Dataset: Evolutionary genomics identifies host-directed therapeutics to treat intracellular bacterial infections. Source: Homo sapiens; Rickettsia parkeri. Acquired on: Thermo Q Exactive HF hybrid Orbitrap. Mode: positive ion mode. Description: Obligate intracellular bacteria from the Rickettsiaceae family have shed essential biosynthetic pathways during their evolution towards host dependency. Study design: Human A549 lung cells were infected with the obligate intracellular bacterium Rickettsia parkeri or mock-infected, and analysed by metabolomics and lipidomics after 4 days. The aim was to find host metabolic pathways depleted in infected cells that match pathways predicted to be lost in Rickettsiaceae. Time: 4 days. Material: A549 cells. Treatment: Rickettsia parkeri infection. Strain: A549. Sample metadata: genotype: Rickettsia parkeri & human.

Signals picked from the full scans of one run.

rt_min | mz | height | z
1.37 | 101.060 | 5.5e5 | -
1.37 | 128.107 | 5.3e5 | -
1.37 | 183.102 | 5.3e5 | -
1.37 | 304.891 | 5.3e5 | -
1.37 | 107.086 | 4.8e5 | -
1.37 | 328.233 | 4.4e5 | -
1.37 | 139.075 | 4.3e5 | -
1.37 | 162.112 | 4.0e5 | -
1.37 | 306.154 | 3.7e5 | -
1.37 | 166.086 | 2.8e5 | -
1.37 | 199.133 | 2.8e5 | -
1.38 | 374.065 | 2.1e6 | -
1.38 | 332.181 | 1.9e6 | -
1.38 | 368.425 | 1.9e6 | -
1.38 | 97.040 | 1.4e6 | -
1.38 | 478.969 | 1.3e6 | -
1.38 | 229.118 | 1.3e6 | -
1.38 | 301.067 | 1.0e6 | -
1.38 | 335.222 | 1.0e6 | -
1.38 | 310.103 | 9.9e5 | -
1.38 | 260.168 | 8.7e5 | -
1.38 | 342.093 | 8.1e5 | -
1.38 | 246.152 | 7.6e5 | -
1.38 | 335.039 | 6.3e5 | -
1.38 | 746.569 | 4.5e5 | -
1.38 | 128.071 | 3.3e5 | -
1.39 | 786.600 | 2.9e6 | 1
1.39 | 730.538 | 2.7e6 | 1
1.39 | 564.359 | 2.2e6 | -
1.39 | 746.605 | 1.8e6 | 1
1.39 | 334.143 | 1.8e6 | -
1.39 | 312.104 | 1.7e6 | -
1.39 | 788.614 | 1.5e6 | 1
1.39 | 744.590 | 1.4e6 | 1
1.39 | 205.017 | 1.3e6 | -
1.39 | 233.113 | 1.3e6 | -
1.39 | 77.999 | 1.3e6 | -
1.39 | 258.279 | 1.2e6 | -
1.39 | 370.368 | 1.2e6 | -
1.39 | 217.105 | 1.2e6 | -
1.39 | 379.249 | 1.2e6 | 2
1.39 | 608.385 | 1.2e6 | -
1.39 | 327.201 | 1.1e6 | -
1.39 | 376.066 | 1.1e6 | -
1.39 | 357.236 | 1.1e6 | -
1.39 | 784.585 | 1.1e6 | 1
1.39 | 692.558 | 1.0e6 | 1
1.39 | 271.077 | 9.8e5 | -
1.39 | 716.558 | 8.2e5 | 1
1.39 | 342.337 | 8.0e5 | -
1.39 | 652.411 | 7.0e5 | -
1.39 | 320.127 | 6.8e5 | -
1.39 | 756.553 | 6.4e5 | -
1.39 | 480.969 | 6.0e5 | -
1.39 | 165.096 | 5.9e5 | -
1.39 | 120.066 | 5.8e5 | -
1.39 | 90.008 | 5.6e5 | -
1.39 | 196.017 | 5.3e5 | -
1.39 | 107.070 | 4.8e5 | -
1.39 | 130.533 | 4.2e5 | -
1.39 | 81.393 | 3.9e5 | -
1.39 | 467.301 | 3.6e5 | -
1.39 | 84.508 | 3.2e5 | -
1.39 | 109.522 | 2.3e6 | -
1.39 | 196.048 | 2.3e6 | -
1.39 | 230.248 | 2.2e6 | -
1.39 | 405.824 | 2.0e6 | -
1.39 | 704.522 | 1.7e6 | 1
1.39 | 720.588 | 1.3e6 | 1
1.39 | 433.819 | 1.2e6 | -
1.39 | 98.014 | 1.2e6 | -
1.39 | 246.862 | 1.1e6 | -
1.39 | 182.978 | 1.1e6 | -
1.39 | 214.253 | 1.1e6 | -
1.39 | 286.892 | 1.1e6 | -
1.39 | 131.974 | 9.7e5 | -
1.39 | 185.201 | 9.7e5 | -
1.39 | 401.262 | 9.6e5 | 2
1.39 | 163.991 | 9.3e5 | -
1.39 | 184.540 | 9.0e5 | -
1.39 | 400.845 | 7.7e5 | -
1.39 | 423.275 | 7.4e5 | -
1.39 | 445.288 | 7.4e5 | -
1.39 | 152.995 | 7.3e5 | -
1.39 | 72.044 | 7.2e5 | -
1.39 | 108.081 | 6.5e5 | -
1.39 | 174.131 | 6.4e5 | -
1.39 | 100.932 | 6.0e5 | -
1.39 | 678.506 | 5.8e5 | -
1.39 | 149.079 | 5.5e5 | -
1.39 | 314.305 | 5.5e5 | -
1.39 | 186.222 | 4.7e5 | -
1.39 | 403.829 | 4.5e5 | -
1.39 | 143.081 | 4.1e5 | -
1.39 | 182.940 | 3.4e5 | -
1.39 | 309.895 | 3.0e5 | -
1.39 | 81.395 | 2.6e5 | -
1.40 | 89.071 | 2.3e6 | -
1.40 | 99.014 | 2.2e6 | -
1.40 | 407.824 | 1.6e6 | -
